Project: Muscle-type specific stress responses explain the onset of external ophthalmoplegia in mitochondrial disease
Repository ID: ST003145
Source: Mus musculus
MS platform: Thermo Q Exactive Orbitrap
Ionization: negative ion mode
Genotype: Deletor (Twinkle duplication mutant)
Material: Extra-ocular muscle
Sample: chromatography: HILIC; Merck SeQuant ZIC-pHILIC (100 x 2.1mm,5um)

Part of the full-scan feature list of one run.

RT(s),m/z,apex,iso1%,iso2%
270,203.129,1.8e5,-,-
271,61.006,5.2e6,-,-
271,60.998,1.7e6,-,-
271,129.092,2.1e5,-,-
271,131.035,2.1e5,-,-
272,212.002,1.2e6,-,-
272,241.217,2.5e5,-,-
273,130.051,1.7e5,-,-
273,201.113,1.4e5,-,-
274,143.035,5.0e5,-,-
275,99.046,1.3e6,-,-
275,57.975,7.2e5,-,-
277,187.061,4.2e5,-,-
277,60.021,3.5e5,-,-
278,86.025,3.1e5,-,-
280,61.005,6.2e6,-,-
280,60.980,5.0e6,-,-
280,173.046,2.5e5,-,-
281,131.071,5.1e5,-,-
281,281.099,4.5e5,-,-
282,60.981,3.7e6,-,-
284,190.018,2.2e5,-,-
284,156.013,2.1e5,-,-
285,60.988,1.4e6,-,-
285,437.214,6.7e5,-,-
286,145.051,8.9e5,-,-
286,72.009,2.4e5,-,-
286,102.056,2.3e5,-,-
286,111.009,2.3e5,-,-
288,101.025,1.3e5,-,-
289,330.087,7.1e5,-,-
291,116.072,2.2e5,-,-
292,110.976,1.7e6,-,-
296,115.077,3.5e5,-,-
296,156.013,3.1e5,-,-
296,60.011,2.3e5,-,-
299,215.129,8.3e5,-,-
299,426.286,3.8e5,-,-
299,171.103,1.4e5,-,-
301,111.020,2.4e6,-,-
301,129.019,1.3e6,-,-
301,80.965,4.9e5,-,-
301,199.170,2.1e5,-,-
302,60.997,2.0e6,-,-
302,67.030,1.7e5,-,-
305,223.119,5.2e5,-,-
305,117.020,3.4e5,-,-
305,130.051,3.3e5,-,-
306,179.056,1.6e5,-,-
307,61.006,6.0e6,-,-
307,60.009,6.8e5,-,-
307,189.004,3.7e5,-,-
308,159.066,3.0e5,-,-
309,61.006,1.1e6,-,-
309,107.061,5.4e5,-,-
311,166.018,2.1e6,-,-
314,61.006,6.0e6,-,-
314,60.988,1.7e6,-,-
315,190.018,2.2e5,-,-
318,163.061,4.7e5,-,-
318,241.218,1.9e5,-,-
319,266.089,6.1e6,13,-
319,533.186,8.9e5,20,-
319,417.117,5.7e5,-,-
319,135.044,5.5e5,-,-
319,60.010,3.4e5,-,-
320,60.998,1.4e6,-,-
321,60.981,5.3e6,-,-
322,142.051,2.7e5,-,-
322,156.013,2.4e5,-,-
323,60.980,5.5e6,-,-
325,103.040,1.9e6,-,-
325,89.022,8.6e5,-,-
326,94.991,5.0e5,-,-
326,171.139,1.6e5,-,-
328,60.989,9.7e5,-,-
328,143.902,8.5e5,-,-
328,61.044,5.1e5,-,-
328,356.122,2.0e5,-,-
329,60.998,1.7e6,-,-
329,60.988,1.3e6,-,-
329,196.029,7.7e5,-,-
329,61.044,2.8e5,-,-
330,102.056,2.1e5,-,-
334,239.044,4.7e5,-,-
334,315.085,4.5e5,-,-
335,167.035,3.3e5,-,-
336,160.062,3.8e5,-,-
337,89.022,2.4e6,-,-
338,89.014,4.6e5,-,-
338,117.020,2.1e5,-,-
340,61.006,5.8e6,-,-
340,87.045,3.1e5,-,-
341,61.006,5.1e6,-,-
341,60.981,4.2e6,-,-
341,181.051,1.4e6,-,-
341,60.988,1.0e6,-,-
342,178.018,5.7e5,-,-
344,89.002,3.2e6,-,-
346,289.037,3.5e5,-,-
349,89.022,4.4e6,-,-
349,60.991,4.3e6,-,-
349,115.077,2.6e5,-,-
349,75.009,2.5e5,-,-
349,285.270,2.0e5,-,-
349,156.013,1.8e5,-,-
350,61.006,1.4e6,-,-
350,89.049,1.1e6,-,-
351,89.033,1.1e6,-,-
353,60.995,5.6e6,-,-
353,61.005,3.9e6,-,-
353,60.996,2.3e6,-,-
353,101.025,5.3e5,-,-
353,130.087,2.4e5,-,-
354,187.046,8.4e5,-,-
356,112.052,2.8e6,-,-
357,89.003,5.0e6,-,-
360,89.030,1.3e6,-,-
362,61.006,4.9e6,-,-
362,60.981,2.8e6,-,-
362,179.056,1.6e6,-,-
362,60.998,1.4e6,-,-
362,187.038,3.2e5,-,-
364,89.002,5.8e6,-,-
364,186.046,2.9e6,-,-
364,89.016,1.6e6,-,-
364,60.988,1.2e6,-,-
364,61.012,3.5e5,-,-
368,60.980,4.4e6,-,-
368,89.048,3.9e6,-,-
368,156.963,1.1e6,-,-
369,117.056,3.7e5,-,-
370,61.006,4.9e6,-,-
370,289.141,4.8e5,-,-
370,145.051,3.3e5,-,-
371,62.997,5.3e6,-,-
374,252.066,4.6e5,-,-
374,129.031,3.8e5,-,-
374,224.053,2.2e5,-,-
374,156.013,1.9e5,-,-
375,91.040,4.4e6,-,-
375,59.014,1.9e6,-,-
375,147.045,1.9e5,-,-
376,111.020,4.5e6,-,-
376,236.005,4.6e5,-,-
377,94.981,1.2e6,-,-
377,339.051,1.1e6,-,-
377,435.089,8.1e5,-,-
377,161.057,3.4e5,-,-
377,199.170,2.2e5,-,-
378,306.058,3.5e6,9,-
378,119.035,6.7e5,-,-
378,342.122,2.1e5,-,-
379,61.005,4.7e6,-,-
379,487.132,3.7e5,-,-
381,198.062,6.8e5,-,-
381,328.045,5.2e5,-,-
381,413.087,2.8e5,-,-
381,169.098,1.9e5,-,-
382,243.062,4.4e6,12,-
382,196.083,1.5e6,-,-
382,61.006,1.5e6,-,-
382,225.098,6.1e5,-,-
382,408.142,2.1e5,-,-
383,195.087,2.7e5,-,-
383,117.020,2.5e5,-,-
383,75.009,2.0e5,-,-
384,136.070,4.7e6,15,-
384,169.018,2.4e6,-,-
384,71.014,1.4e6,-,-
384,103.040,1.1e6,-,-
384,69.035,2.5e5,-,-
384,73.030,1.8e5,-,-
385,59.014,4.5e6,-,-
385,87.045,3.2e6,-,-
385,179.056,1.1e6,-,-
385,135.072,5.6e5,-,-
385,112.024,3.1e5,-,-
385,116.036,2.6e5,-,-
386,271.140,3.3e5,-,-
388,129.019,3.5e6,-,-
388,152.002,3.4e6,-,-
388,85.030,1.1e6,-,-
388,396.072,5.3e5,-,-
388,135.024,4.2e5,-,-
388,372.105,2.8e5,-,-
388,355.999,2.0e5,-,-
388,279.126,1.7e5,-,-
389,224.866,1.8e6,-,-
389,72.993,6.1e5,-,-
389,58.006,4.9e5,-,-
389,122.976,4.3e5,-,-
389,235.039,2.6e5,-,-
389,171.043,2.2e5,-,-
390,126.905,7.4e5,-,-
391,226.862,3.3e5,-,-
391,144.909,2.0e5,-,-
391,55.019,1.6e5,-,-
392,135.031,5.7e6,-,-
392,92.044,5.9e5,-,-
